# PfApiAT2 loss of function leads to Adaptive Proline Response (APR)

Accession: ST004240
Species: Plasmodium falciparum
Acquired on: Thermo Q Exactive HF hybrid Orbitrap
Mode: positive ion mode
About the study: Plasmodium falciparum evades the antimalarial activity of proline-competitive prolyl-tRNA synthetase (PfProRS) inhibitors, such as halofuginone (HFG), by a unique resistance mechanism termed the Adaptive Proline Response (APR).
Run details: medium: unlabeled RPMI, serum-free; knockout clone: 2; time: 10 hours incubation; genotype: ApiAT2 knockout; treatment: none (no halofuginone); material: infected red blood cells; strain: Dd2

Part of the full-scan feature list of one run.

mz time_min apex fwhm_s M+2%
72.081 6.94 8.6e5 13 -
230.140 6.94 4.8e5 9 -
70.065 6.94 3.7e5 3 -
204.226 6.94 3.0e5 9 -
284.331 6.94 2.2e6 16 -
288.289 6.94 3.1e5 13 -
129.139 6.95 1.6e6 1 -
136.076 6.95 1.3e6 4 -
121.101 6.95 9.2e5 5 -
139.125 6.95 3.4e5 4 -
139.133 6.95 2.8e5 5 -
226.045 6.95 7.3e5 3 -
188.228 6.95 3.4e5 14 -
165.054 6.95 2.0e6 4 -
70.065 6.95 2.8e5 3 -
124.087 6.96 3.6e6 2 -
203.223 6.96 2.6e6 9 -
123.044 6.96 3.1e5 3 -
143.154 6.96 2.6e5 12 -
158.154 6.96 9.0e5 5 -
114.092 6.96 2.8e5 34 -
130.086 6.97 3.3e6 5 -
147.076 6.97 2.7e6 5 -
101.071 6.97 2.2e6 2 -
104.107 6.97 8.5e5 2 -
365.277 6.97 6.1e5 5 -
285.334 6.97 4.3e5 16 -
118.086 6.97 3.5e5 11 -
182.985 6.97 3.0e5 13 -
124.087 6.98 3.7e6 3 -
343.295 6.98 2.0e6 4 -
200.085 6.98 7.6e5 4 -
100.112 6.98 3.3e5 14 -
141.958 6.98 2.6e5 13 -
102.128 6.98 1.8e6 3 -
131.162 6.99 4.1e5 15 -
226.951 6.99 2.9e5 6 -
292.132 6.99 1.8e6 4 7
186.213 6.99 3.4e5 8 -
126.128 6.99 2.6e5 7 -
75.100 7.00 1.2e6 1 -
154.122 7.00 2.8e5 4 -
90.091 7.00 3.6e5 2 -
132.102 7.02 2.0e6 1 -
102.128 7.03 1.3e6 6 -
90.518 7.03 5.5e5 5 -
90.406 7.03 5.0e5 1 -
150.127 7.04 5.2e5 5 -
398.841 7.04 2.9e5 5 -
90.518 7.05 3.1e5 2 -
90.183 7.05 2.9e5 2 -
90.091 7.05 7.7e5 5 -
90.183 7.05 5.9e5 5 -
398.340 7.05 5.1e5 4 -
90.406 7.06 8.5e5 4 -
90.408 7.07 1.8e6 4 -
90.520 7.07 9.0e5 4 -
147.076 7.08 1.4e6 7 -
90.184 7.08 9.4e5 3 -
90.296 7.08 4.4e5 4 -
184.073 7.08 2.0e6 5 -
799.667 7.08 1.8e6 4 -
678.468 7.08 1.2e6 4 10
788.669 7.08 9.1e5 5 7
694.463 7.08 3.5e5 3 -
72.081 7.09 4.1e5 3 -
797.651 7.10 5.3e5 4 -
87.294 7.10 2.6e5 4 -
176.066 7.11 2.2e6 4 -
133.105 7.12 3.0e6 3 -
676.453 7.12 4.4e5 4 -
147.076 7.12 1.1e6 2 -
130.159 7.13 2.6e6 5 -
165.113 7.13 1.9e6 2 -
192.159 7.13 1.3e6 5 -
783.635 7.13 1.0e6 4 -
759.634 7.13 8.6e5 5 21
186.218 7.15 6.9e5 2 -
267.133 7.15 5.7e5 3 -
186.214 7.15 2.9e5 11 -
214.081 7.15 2.7e5 16 -
757.620 7.16 1.6e6 5 -
102.128 7.16 1.4e6 3 -
147.076 7.16 9.6e5 6 -
118.065 7.16 6.7e5 9 -
170.081 7.16 4.5e5 5 -
779.602 7.16 2.7e5 4 -
72.081 7.16 5.8e5 8 -
734.623 7.16 5.0e5 4 -
664.454 7.16 2.7e5 5 -
160.169 7.16 4.7e5 4 -
147.168 7.17 7.6e5 5 -
83.060 7.17 5.0e5 16 -
755.602 7.17 2.8e5 5 -
150.058 7.17 3.2e6 2 5
203.223 7.17 2.0e6 9 -
214.085 7.17 5.1e5 5 -
118.123 7.17 4.2e5 10 -
130.159 7.18 3.6e6 3 -
733.618 7.18 9.8e5 7 -
